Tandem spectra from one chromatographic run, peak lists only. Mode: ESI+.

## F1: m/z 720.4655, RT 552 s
680.6218;100% 575.5057;34% 720.4693;25% 579.5341;21% 451.4120;15% 184.0720;14% 605.5413;11% 685.6091;10% 603.5356;7% 685.6482;7% 576.5132;6% 703.6360;4% 272.9219;4% 290.9331;3% 702.6818;3% 547.4731;3% 703.6700;3% 703.7371;3%

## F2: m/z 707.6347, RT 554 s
640.6301;100% 360.3536;66% 707.6278;25% 281.2834;7% 184.0722;5% 359.3457;3% 300.3012;3% 263.2714;2% 137.1333;2% 689.6873;2% 185.0719;1% 425.3759;1% 123.1169;1% 648.5350;1% 125.1328;1% 221.2301;1%

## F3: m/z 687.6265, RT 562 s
687.6288;100% 680.6213;2% 349.3495;1% 685.4172;1% 669.6572;1%

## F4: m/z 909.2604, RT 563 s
909.2576;100% 431.0865;6% 430.0884;6% 429.0880;4% 357.0691;4% 355.0673;4% 356.0706;3% 281.0511;2% 858.7663;2% 432.0893;2% 891.7156;2% 506.1033;2% 578.5181;2% 575.5024;2% 221.0818;2% 341.0164;2% 849.6130;1% 342.0130;1%

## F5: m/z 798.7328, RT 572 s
798.7325;100% 739.4650;3% 543.4489;1% 522.5261;1% 184.0736;1% 763.6663;1% 796.1232;1% 780.6702;1% 572.4570;1%

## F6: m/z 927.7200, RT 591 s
927.7267;100% 769.5948;27% 603.5339;22% 740.5925;20% 881.7213;19% 785.5920;10% 656.5000;7% 741.6026;7% 797.6311;7% 739.5844;5% 645.5379;5% 725.5639;5% 768.5991;5% 768.6283;4% 487.3749;4% 684.5298;4% 767.5963;3% 617.5179;3%

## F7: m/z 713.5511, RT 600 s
713.5495;100% 197.0793;15% 711.2984;2% 695.5234;1% 345.2326;1% 439.3759;1% 154.0628;1% 257.2253;1% 135.1203;1% 235.0932;1% 233.1152;1% 231.2077;1% 109.1018;1% 413.2706;1% 181.0805;1% 149.1324;1% 319.1874;1% 291.1576;1%

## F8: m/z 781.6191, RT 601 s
781.6088;100% 763.7720;8% 508.4428;7% 197.0794;6% 510.4569;6% 538.4916;6% 522.4539;4% 536.4719;4% 524.4734;4% 521.4576;3% 537.4823;2% 509.4543;2% 550.4861;2% 482.4308;2% 507.4339;2% 535.4712;2% 523.4666;2% 549.4745;2%

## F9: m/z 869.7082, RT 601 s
600.5052;100% 546.4592;74% 545.4567;44% 599.5023;40% 852.7130;35% 598.4913;24% 524.4748;23% 523.4705;19% 548.4758;12% 596.4753;11% 574.4884;11% 624.5054;10% 602.5221;10% 311.2570;10% 597.4874;10% 547.4729;7% 309.2410;7% 604.5366;6%

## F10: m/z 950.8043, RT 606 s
950.8015;100% 493.3885;16% 603.5357;15% 509.3831;9% 925.7268;6% 763.6688;3% 465.3923;3% 463.3769;2% 679.5754;2% 792.6693;2% 619.5283;2% 491.3723;2% 774.6646;1% 773.6280;1% 381.2995;1% 601.5192;1% 464.3877;1% 791.6634;1%

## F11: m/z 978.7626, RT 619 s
978.7610;100% 631.5658;12% 521.4183;7% 877.7270;5% 493.3872;5% 537.4133;5% 603.5304;4% 791.7021;4% 604.5360;4% 961.8022;3% 509.3803;2% 493.4225;2% 491.4098;2% 630.5507;2% 801.6596;2% 802.6923;2% 519.4058;2% 477.3880;2%

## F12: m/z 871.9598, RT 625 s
603.5345;100% 573.4903;70% 857.7628;54% 575.5033;43% 549.4897;39% 601.5201;33% 855.7377;22% 589.5176;15% 527.4849;13% 629.5466;13% 547.4726;11% 868.9348;10% 602.5211;10% 572.4692;8% 839.7745;8% 149.1341;8% 605.5668;7% 572.5092;7%

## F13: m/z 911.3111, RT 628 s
905.7562;100% 893.7864;37% 911.3107;37% 629.5443;35% 628.5377;29% 623.5017;25% 603.5347;16% 601.5172;15% 625.5142;14% 627.5362;9% 605.5411;9% 604.5388;8% 607.8571;8% 657.5739;7% 656.5707;7% 606.8514;7% 609.8675;7% 608.8607;7%

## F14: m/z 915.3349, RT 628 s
915.3384;100% 611.8790;40% 610.8741;36% 612.8873;25% 633.6395;8% 613.8929;8% 616.5347;6% 897.8788;5% 615.5338;5% 632.6345;5% 591.5270;4% 898.7881;4% 627.5340;3% 633.5406;3% 609.8699;3% 603.5303;3% 604.5383;3% 911.8031;3%

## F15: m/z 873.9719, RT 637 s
603.5346;100% 591.5323;84% 575.5034;71% 604.5404;25% 855.7778;16% 574.4948;15% 601.5213;11% 549.4907;10% 577.5126;10% 265.2511;10% 550.4940;7% 602.5197;6% 339.2872;5% 327.2888;5% 576.5098;4% 551.4961;4% 605.5481;4% 573.4879;4%

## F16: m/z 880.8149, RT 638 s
880.8159;100% 580.5300;23% 579.5272;19% 581.5320;15% 606.5448;10% 607.5494;9% 578.5232;9% 605.5424;7% 604.5385;4% 577.5137;2% 552.5042;2% 863.7952;1% 609.5640;1% 608.5639;1% 593.5364;1% 314.2757;1% 554.5088;1% 603.5267;1%

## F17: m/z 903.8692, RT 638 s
604.5388;100% 603.5348;82% 578.5238;31% 886.7967;23% 630.5560;19% 577.5207;15% 629.5522;8% 605.5518;7% 265.2535;6% 606.5438;5% 339.2904;4% 606.1407;4% 900.9141;4% 266.2572;3% 632.5712;3% 604.9882;3% 576.5085;3% 340.2942;2%

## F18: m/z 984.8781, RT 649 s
984.8784;100% 967.8567;10% 684.5950;5% 606.5448;5% 683.5901;4% 685.5981;4% 605.5428;4% 659.5910;3% 658.5816;2% 607.5465;2% 604.5403;2% 883.7712;2% 947.8050;2% 661.5959;2% 603.5354;2% 632.5626;1% 660.5921;1% 682.5788;1%

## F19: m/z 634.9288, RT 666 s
634.9352;100% 509.8470;6% 149.0238;4% 552.8625;2% 535.8276;2% 121.0993;1% 81.0736;1% 632.5614;1% 574.9226;1% 121.0271;1% 239.2393;1% 69.0713;1%

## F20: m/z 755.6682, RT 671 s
755.6729;100% 696.4657;4% 369.3519;3% 367.3352;3% 572.4734;3% 387.3330;3% 753.1220;2% 467.3840;2% 753.2280;1% 482.4280;1% 365.3256;1% 614.5225;1% 524.4885;1% 737.6502;1% 695.4717;1% 571.4736;1% 673.5702;1% 363.3089;1%

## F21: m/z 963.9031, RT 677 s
963.9069;100% 663.6207;13% 664.6242;11% 662.6170;7% 661.6108;7% 690.6425;5% 577.5131;4% 689.6366;4% 605.5419;4% 578.5174;3% 579.5294;3% 606.5472;3% 691.6514;3% 692.6563;3% 604.5397;3% 687.6286;2% 603.5352;2% 946.8799;2%

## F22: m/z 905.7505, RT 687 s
905.7591;100% 606.5501;12% 605.5466;10% 604.5391;7% 603.5362;2% 578.5249;2% 632.5717;1% 577.5170;1% 623.5035;1% 888.8070;1% 625.5142;1% 601.5184;1% 429.0930;1% 631.5635;1%

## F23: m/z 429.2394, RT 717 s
429.2424;100% 371.1609;6% 341.0195;5% 310.2836;5% 165.0900;3% 88.1138;2% 147.0668;1% 299.0645;1% 399.7664;1% 183.0075;1% 296.3005;1% 412.2193;1% 388.1923;1% 371.0158;1% 369.2428;1% 368.9706;1% 359.0210;1% 350.9313;1%

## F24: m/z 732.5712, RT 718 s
184.0729;100% 715.5914;7% 730.2205;6% 494.3198;3% 648.5482;3% 124.9992;3% 630.5401;3%

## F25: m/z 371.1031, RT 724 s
355.0706;100% 266.9988;63% 371.1011;51% 129.0539;47% 73.0477;17% 147.0639;16% 285.0093;15% 259.1902;12% 281.0502;12% 111.0437;11% 241.1800;10% 268.2643;9% 162.1348;9% 268.9788;8% 101.0600;8% 148.1192;8% 250.9677;7% 355.2162;6%

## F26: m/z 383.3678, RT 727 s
383.3668;100% 301.1406;70% 301.2888;16% 313.2882;10% 189.1633;5% 175.1471;3% 287.2724;3% 271.2410;3% 229.1944;3% 149.1320;3% 147.1159;3% 301.2104;3% 163.1478;3% 161.1317;3% 95.0859;2% 121.1003;2% 133.1008;2% 119.0851;2%

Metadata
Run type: pooled QC
Method: QTOF positive mode
Study: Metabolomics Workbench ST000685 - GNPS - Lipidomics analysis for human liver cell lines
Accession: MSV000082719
